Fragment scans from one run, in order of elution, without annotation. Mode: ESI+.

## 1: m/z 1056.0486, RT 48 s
> 265.2444  126
> 404.2922  222
> 486.7931  136
> 501.4323  131
> 524.0984  25
> 538.2008  131
> 635.7427  151
> 716.4654  237
> 766.9882  227
> 781.9985  202
> 924.9811  111
> 928.9441  91
> 943.9841  1000
> 944.4894  207
> 944.9930  318
> 945.3521  151
> 948.8679  71
> 968.0369  126
> 969.9885  187
> 1021.9356  131
> 1053.4596  91

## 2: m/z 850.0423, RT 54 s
> 293.1719  411
> 329.9739  358
> 337.9312  263
> 338.9241  211
> 339.9435  295
> 340.0023  442
> 345.2299  411
> 361.8748  295
> 376.8185  547
> 412.9222  326
> 431.9345  411
> 432.9154  411
> 442.0069  284
> 464.9559  63
> 483.9871  179
> 502.9849  316
> 523.9577  368
> 543.9837  295
> 560.1591  400
> 563.9384  484
> 596.8622  358
> 597.4021  263
> 598.2050  189
> 598.3121  126
> 608.4566  389
> 636.7824  295
> 655.9518  326
> 675.9802  274
> 699.0986  537
> 740.1904  411
> 753.0302  484
> 806.5162  253
> 807.9987  842
> 809.0066  232
> 821.2220  263
> 850.0414  1000

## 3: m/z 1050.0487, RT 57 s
> 129.0534  1000
> 130.0531  495
> 133.9772  526
> 223.8905  147
> 333.8536  484
> 395.4886  516
> 397.8987  379
> 442.0904  116
> 535.7888  221
> 561.2688  53
> 867.0857  232
> 872.0745  368
> 901.9966  179
> 943.9859  411
> 978.7051  63
> 978.8234  347
> 993.9755  137
> 1031.6106  442
> 1046.5270  400
> 1047.4543  337

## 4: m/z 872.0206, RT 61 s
> 266.8775  1000
> 449.2796  156
> 645.5360  344
> 719.0091  312
> 737.5770  594
> 761.0909  875

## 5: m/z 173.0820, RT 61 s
> 81.8740  917
> 106.1177  583
> 113.0719  708
> 116.9286  750
> 129.0360  812
> 155.0966  750
> 156.9637  1000
> 157.0859  958

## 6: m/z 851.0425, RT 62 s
> 133.9887  257
> 136.0381  237
> 181.0373  151
> 230.9165  224
> 236.9638  276
> 256.1249  316
> 340.9422  243
> 363.9220  243
> 385.9054  33
> 429.9304  191
> 431.9632  224
> 471.9774  276
> 478.5813  112
> 515.9675  283
> 523.9413  243
> 556.7395  39
> 557.3784  296
> 563.9667  204
> 564.3638  243
> 564.9550  276
> 566.9200  191
> 580.0173  217
> 582.9738  178
> 598.1852  270
> 631.9096  276
> 640.0055  39
> 675.9948  237
> 693.9715  197
> 694.9995  263
> 808.0068  1000
> 808.5009  99
> 808.9872  145
> 843.6741  79
> 849.4418  138

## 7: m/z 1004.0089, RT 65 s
> 174.9118  37
> 377.8814  134
> 435.9641  246
> 461.4216  112
> 537.3423  216
> 801.9887  194
> 904.0119  90
> 943.9924  1000
> 944.9495  216
> 944.9944  149
> 945.9763  202
> 959.2573  246
> 962.5643  194

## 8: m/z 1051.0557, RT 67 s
> 86.1221  320
> 129.0533  1000
> 130.0599  262
> 446.9494  443
> 624.0986  287
> 652.8838  246
> 708.2951  49
> 740.5254  254
> 784.0145  254
> 790.9904  385
> 808.7778  205
> 820.3944  221
> 820.8278  262
> 891.7857  295
> 894.2183  172
> 907.3539  295
> 943.9937  508
> 945.9517  287
> 946.0802  271
> 955.6175  197
> 1045.4836  148
> 1047.9949  90

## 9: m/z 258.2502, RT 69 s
> 98.1044  586
> 105.0752  276
> 116.0093  844
> 125.0964  1000
> 126.1001  862
> 159.1356  707
> 214.9169  569
> 240.0975  552
> 258.2481  793

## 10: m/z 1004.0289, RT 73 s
> 271.1669  136
> 318.8005  38
> 372.9876  68
> 426.0064  140
> 487.8431  144
> 508.9881  110
> 627.3497  178
> 641.5072  140
> 677.9630  83
> 684.6022  151
> 708.6925  144
> 790.9738  102
> 841.9634  121
> 842.8589  106
> 882.3783  148
> 892.2733  178
> 894.9268  159
> 901.9783  57
> 918.0269  23
> 923.0328  91
> 934.8314  91
> 940.5054  76
> 941.4701  110
> 943.9894  1000
> 944.3731  49
> 945.0074  110
> 945.5539  110
> 946.0286  155
> 946.9551  136
> 956.1776  136
> 962.5889  42

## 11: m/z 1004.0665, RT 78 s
> 176.9630  250
> 271.1602  207
> 304.8623  421
> 312.2530  36
> 456.8625  286
> 576.7525  271
> 602.7596  264
> 639.2601  100
> 657.9382  100
> 748.0728  157
> 748.7426  100
> 750.8462  314
> 763.9427  236
> 765.3296  157
> 771.1108  264
> 827.8964  43
> 828.5494  264
> 943.9899  1000
> 944.9707  221
> 945.0396  179
> 945.9943  179
> 969.9323  150

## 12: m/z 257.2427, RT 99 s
> 115.0765  457
> 139.1130  489
> 147.0706  424
> 149.1270  424
> 149.9009  337
> 153.1348  554
> 154.1314  489
> 164.1483  424
> 195.2027  130
> 216.9906  304
> 219.2275  543
> 231.0859  435
> 237.2196  1000
> 239.1486  337
> 257.2436  522

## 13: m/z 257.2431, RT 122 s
> 125.0942  415
> 135.1131  159
> 139.1169  500
> 153.1256  841
> 167.9182  524
> 171.1419  354
> 198.9220  683
> 199.0590  512
> 219.2034  1000
> 233.0324  341
> 252.9464  463
> 255.1130  341

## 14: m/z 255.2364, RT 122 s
> 97.9921  524
> 99.0807  485
> 107.0856  281
> 109.1052  515
> 125.1343  350
> 143.1007  466
> 149.1076  427
> 153.1250  534
> 167.1428  281
> 173.1630  505
> 178.1328  350
> 181.1584  466
> 182.1665  136
> 182.2041  107
> 197.0843  641
> 198.9103  194
> 200.1783  427
> 201.1848  369
> 209.9478  524
> 211.9366  223
> 214.9345  350
> 215.2059  272
> 218.2062  485
> 219.2065  398
> 220.2160  718
> 223.1080  505
> 236.2795  320
> 237.0143  359
> 237.2234  466
> 238.2262  1000
> 238.8816  233
> 239.1394  427
> 252.9528  495
> 253.1143  330

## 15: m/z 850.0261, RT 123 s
> 245.9305  392
> 282.8432  490
> 330.9797  363
> 353.2489  422
> 359.9426  186
> 393.9307  353
> 395.1404  255
> 436.9540  265
> 451.9541  333
> 471.9991  274
> 503.5652  59
> 523.9598  392
> 543.9604  49
> 545.9258  157
> 583.9644  343
> 595.2003  147
> 600.1878  323
> 601.0219  177
> 607.9019  235
> 610.9432  373
> 655.9953  274
> 675.9653  353
> 688.9997  373
> 694.0242  382
> 695.9971  147
> 722.6055  245
> 726.9027  49
> 738.0854  392
> 790.3419  118
> 807.9960  1000
> 808.9863  235
> 809.0389  108
> 810.0639  294
> 838.5141  265
> 846.4516  127
> 850.0359  520

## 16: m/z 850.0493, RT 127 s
> 161.0369  192
> 221.7574  210
> 221.8433  44
> 313.2036  122
> 340.9196  127
> 399.8824  175
> 431.9385  44
> 440.9822  148
> 441.9775  183
> 453.9535  100
> 459.9395  192
> 495.7263  179
> 509.1142  26
> 524.9671  105
> 532.9686  131
> 566.9675  118
> 567.9680  157
> 593.7881  140
> 605.7887  148
> 628.2927  44
> 647.0490  114
> 654.3345  105
> 655.9749  70
> 675.9885  280
> 677.0206  153
> 694.0032  148
> 695.9813  188
> 711.3712  135
> 716.0389  131
> 725.0793  74
> 794.1167  26
> 807.2962  144
> 807.9904  1000
> 808.3370  79
> 808.8577  74
> 809.0073  144

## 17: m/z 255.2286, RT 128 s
> 98.0965  266
> 103.0725  317
> 107.0855  230
> 115.0788  309
> 127.1214  324
> 133.0848  338
> 135.1200  281
> 136.9888  237
> 139.1192  273
> 143.1387  201
> 147.1213  331
> 161.1328  223
> 163.1453  237
> 164.9806  302
> 167.1479  460
> 172.0075  302
> 180.8124  273
> 196.9641  266
> 213.9131  273
> 217.1695  237
> 218.9270  345
> 219.2098  1000
> 233.0354  273
> 234.9413  381
> 237.2224  259
> 241.1225  439

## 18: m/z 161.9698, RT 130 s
> 97.9724  1000
> 141.9649  394
> 142.0930  479
> 154.4480  553

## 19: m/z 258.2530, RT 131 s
> 168.1505  1000
> 195.0944  700
> 201.1905  780
> 215.2031  740
> 217.0406  680
> 256.1187  740
> 258.2541  820

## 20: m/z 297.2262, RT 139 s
> 136.1283  200
> 165.1495  144
> 170.2059  250
> 195.2139  337
> 219.0036  275
> 223.0902  188
> 226.1117  162
> 226.1776  194
> 237.1105  288
> 248.9015  256
> 257.2451  1000
> 258.2494  244
> 275.2592  269
> 295.1073  250

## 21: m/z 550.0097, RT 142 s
> 225.9293  387
> 246.9272  368
> 281.1754  368
> 442.9070  47
> 465.3036  425
> 477.2067  104
> 479.1870  396
> 510.0038  509
> 510.5298  406
> 516.2074  415
> 517.9815  292
> 518.0902  509
> 526.5209  368
> 526.9858  1000
> 537.4765  396
> 546.3630  340

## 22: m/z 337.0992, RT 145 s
> 220.9726  229
> 242.9742  275
> 273.3377  252
> 285.7122  145
> 299.1486  298
> 311.1779  206
> 319.2201  389
> 325.0966  221
> 329.1829  267
> 335.1313  374
> 335.1750  252
> 335.2296  374
> 337.0969  1000

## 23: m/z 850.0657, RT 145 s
> 191.1446  39
> 214.0774  264
> 236.9652  239
> 276.8037  258
> 320.9150  200
> 344.9191  219
> 401.0054  271
> 436.9580  290
> 462.0034  219
> 464.7196  252
> 523.9323  181
> 543.5378  32
> 561.0872  71
> 561.9644  148
> 563.9809  232
> 581.1923  271
> 592.7553  316
> 612.7252  258
> 655.9783  381
> 675.9775  387
> 676.9272  219
> 687.0887  187
> 696.4537  116
> 703.7843  187
> 719.4680  135
> 771.9683  155
> 805.3743  181
> 807.7144  303
> 808.0027  1000
> 850.0555  510

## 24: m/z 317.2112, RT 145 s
> 129.0608  896
> 185.1658  1000
> 197.9849  827
> 237.1889  569
> 258.9516  603
> 312.6789  345
> 315.1544  414
> 315.1933  620
> 317.2106  758

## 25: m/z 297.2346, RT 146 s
> 181.1498  230
> 219.2158  230
> 236.0746  198
> 244.0520  177
> 255.2307  203
> 257.2447  1000
> 258.2540  160
> 265.1214  166
> 279.1699  155
> 295.1859  225

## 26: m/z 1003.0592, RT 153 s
> 346.2251  312
> 522.6300  365
> 522.8029  365
> 588.9381  280
> 619.2702  247
> 677.9734  333
> 681.7151  204
> 728.7386  290
> 733.3774  269
> 747.9969  430
> 759.0275  452
> 823.7101  409
> 828.5612  183
> 838.6346  129
> 853.6640  559
> 881.0132  333
> 943.5844  473
> 943.9871  1000
> 944.1224  355
> 945.0094  344
> 952.5070  387
> 961.3729  183
> 967.8511  215
> 993.2977  129

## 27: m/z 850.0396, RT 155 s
> 90.0654  92
> 95.0085  550
> 241.8369  202
> 246.9271  92
> 247.9979  339
> 256.8835  174
> 268.9265  284
> 297.1793  459
> 299.9202  257
> 319.9424  83
> 368.9969  147
> 369.0390  202
> 404.9409  312
> 453.4954  119
> 464.8097  211
> 475.0870  367
> 516.7408  174
> 543.9654  156
> 564.4205  514
> 576.3371  349
> 584.0026  303
> 617.0781  202
> 630.8293  266
> 656.9792  220
> 675.9695  220
> 676.0057  330
> 697.0052  367
> 745.8213  248
> 768.6704  220
> 789.0608  339
> 807.9974  1000
> 810.0239  293
> 811.8149  339
> 813.3694  92
> 850.0332  908

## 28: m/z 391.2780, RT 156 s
> 149.0219  1000
> 158.9198  446
> 179.1862  49
> 193.8038  59
> 204.0007  49
> 207.0567  346
> 311.1850  346
> 329.1717  149
> 347.1888  178

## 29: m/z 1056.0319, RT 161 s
> 135.0529  339
> 139.9987  303
> 140.0929  339
> 356.1313  477
> 422.4934  55
> 453.8559  293
> 453.9576  110
> 558.6667  55
> 578.3937  275
> 588.1417  312
> 648.8982  293
> 771.5151  275
> 827.0097  257
> 943.9996  1000
> 945.0007  239
> 958.4351  46
> 996.1920  248
> 1051.9426  293

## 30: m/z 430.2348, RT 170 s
> 129.0496  474
> 156.9090  614
> 159.0554  754
> 164.1943  1000
> 208.1034  825
> 216.1295  842
> 231.2010  88
> 243.2319  667
> 292.9539  807
> 295.0321  631
> 298.2372  667
> 318.2361  842
> 344.2395  246
> 371.0417  737
> 392.0055  456

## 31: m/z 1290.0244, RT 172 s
> 247.9949  216
> 305.0016  117
> 305.9861  268
> 340.0793  94
> 349.0308  136
> 364.2639  136
> 367.8816  89
> 368.2444  178
> 369.0323  1000
> 370.0365  235
> 371.0353  605
> 372.0467  193
> 373.0394  174
> 611.0663  169
> 706.0252  113
> 747.7743  193
> 759.6368  141
> 768.8584  155
> 772.7209  169
> 790.8513  155
> 943.9580  216
> 984.6046  211
> 1021.4210  117
> 1061.7583  131
> 1152.4998  103
> 1153.2295  141
> 1159.9441  141
> 1177.4988  85
> 1184.0780  169
> 1187.1208  108
> 1197.0299  89
> 1210.3362  127
> 1240.1953  94
> 1249.1270  103
> 1290.0123  89
> 1290.0403  174

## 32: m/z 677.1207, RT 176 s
> 136.0262  200
> 149.0444  200
> 158.9826  262
> 163.9878  129
> 230.9680  173
> 251.9820  164
> 254.9765  116
> 269.9852  196
> 270.9869  218
> 272.0035  124
> 292.0211  191
> 299.9789  231
> 306.0105  218
> 306.1324  49
> 313.9861  169
> 322.0143  169
> 349.0394  151
> 351.0490  196
> 369.0351  1000
> 369.3108  227
> 370.0723  120
> 371.0343  413
> 372.0440  178
> 373.1609  102
> 381.4612  53
> 382.4570  142
> 391.1665  200
> 456.6801  124
> 475.1697  191
> 536.0563  147
> 543.2134  160
> 595.3461  156
> 629.3459  164
> 647.0745  138
> 675.0957  76

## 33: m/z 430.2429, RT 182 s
> 112.0499  198
> 216.1217  648
> 226.9445  153
> 331.2042  315
> 346.9960  279
> 363.9069  297
> 366.2000  45
> 430.2413  1000

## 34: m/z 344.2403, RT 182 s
> 130.1212  406
> 283.1211  302
> 293.1786  458
> 340.1196  312
> 342.2924  323
> 344.2432  1000

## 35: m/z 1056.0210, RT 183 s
> 135.0530  310
> 143.8541  60
> 157.1483  50
> 234.9963  520
> 273.1865  550
> 296.3292  370
> 346.8218  250
> 371.9738  210
> 496.8526  260
> 571.7309  200
> 601.3831  310
> 653.4235  130
> 669.3213  360
> 706.8557  250
> 730.9544  310
> 760.0372  420
> 772.4719  480
> 786.1287  370
> 839.3904  280
> 862.1057  340
> 872.6509  450
> 943.9921  1000
> 945.0231  790
> 945.9770  220
> 946.1055  270
> 952.6489  250
> 959.3875  310
> 997.9268  190
> 1009.7883  320
> 1051.5297  130

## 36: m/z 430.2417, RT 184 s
> 102.0889  178
> 115.0382  170
> 159.0604  317
> 216.0945  96
> 216.1274  127
> 242.1405  151
> 288.7179  251
> 296.9051  151
> 349.0085  189
> 369.2037  151
> 430.2426  1000

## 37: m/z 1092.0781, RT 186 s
> 102.1029  299
> 134.9990  103
> 171.0639  1000
> 187.9688  227
> 536.2591  62
> 549.7271  103
> 549.8998  371
> 577.1500  155
> 577.4082  289
> 578.4370  330
> 599.5006  52
> 605.0836  258
> 719.3777  412
> 721.8354  165
> 800.3275  247
> 805.8832  402
> 834.9563  62
> 867.1271  93
> 922.4412  536
> 944.9857  227
> 946.0078  309
> 962.3613  557
> 1010.3704  351
> 1025.3248  433
> 1045.7808  103

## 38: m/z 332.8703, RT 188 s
> 190.1224  918
> 198.2456  98
> 198.7980  902
> 198.9552  524
> 201.2243  246
> 216.1241  590
> 250.1496  787
> 261.8255  738
> 284.1870  738
> 287.1844  688
> 296.8707  590
> 316.2862  558
> 318.0230  394
> 331.1028  1000
> 331.2224  394

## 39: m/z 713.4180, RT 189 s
> 121.1018  407
> 203.0552  1000
> 400.8223  315
> 413.2377  629
> 441.1830  685
> 443.7954  685
> 456.2761  629
> 484.3068  852
> 554.9144  871
> 565.9161  444
> 570.7558  593
> 653.2964  519
> 657.8726  315
> 711.4085  629

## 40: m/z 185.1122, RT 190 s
> 96.0357  194
> 98.9837  226
> 101.9380  92
> 123.0457  267
> 126.9641  134
> 151.1096  129
> 159.1481  217
> 169.0805  189
> 185.1149  1000

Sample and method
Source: Homo sapiens
Acquired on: maXis
Study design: Skin swab samples were collected from 17 facial spots of one volunteer every day for 10 days to map the skin surface chemistry over time. Beauty products used by the subject were also analysed to relate skin molecules to product exposure.
Preparation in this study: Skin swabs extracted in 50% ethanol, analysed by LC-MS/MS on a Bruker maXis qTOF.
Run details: time: day 9; material: facial skin swab
Study: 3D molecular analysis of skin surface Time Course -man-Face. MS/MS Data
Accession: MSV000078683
